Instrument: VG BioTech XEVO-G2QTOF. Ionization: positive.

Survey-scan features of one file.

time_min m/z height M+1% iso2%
3.66 195.066 4.3e2 - -
3.66 330.194 4.0e2 - -
3.66 601.229 3.7e2 - -
3.66 202.166 3.3e2 - -
3.66 509.177 2.7e2 - -
3.66 195.099 2.3e2 - -
3.66 169.123 2.2e2 - -
3.66 251.185 2.1e2 - -
3.66 105.070 1.8e2 - -
3.66 151.040 1.8e2 - -
3.66 183.103 1.4e2 - -
3.66 434.278 1.4e2 - -
3.67 155.105 4.4e2 - -
3.67 223.136 4.0e2 - -
3.67 688.264 3.7e2 - -
3.67 503.194 3.4e2 - -
3.67 314.138 2.3e2 - -
3.67 590.275 2.3e2 - -
3.67 576.280 2.2e2 - -
3.67 176.072 1.7e2 - -
3.67 606.260 1.5e2 - -
3.68 293.102 5.4e2 - -
3.68 181.087 5.2e2 - -
3.68 111.020 2.7e2 - -
3.68 123.116 2.1e2 - -
3.68 163.039 1.9e2 - -
3.68 241.141 1.8e2 - -
3.68 151.077 1.8e2 - -
3.68 653.346 1.6e2 - -
3.70 552.263 2.6e2 - -
3.70 589.233 1.8e2 - -
3.70 451.197 1.6e2 - -
3.70 177.128 1.4e2 - -
3.70 221.120 1.3e2 - -
3.71 462.234 6.6e2 - -
3.71 734.326 5.6e2 34 -
3.71 181.122 4.6e2 - -
3.71 593.306 3.6e2 - -
3.71 217.160 3.3e2 - -
3.71 551.193 2.8e2 - -
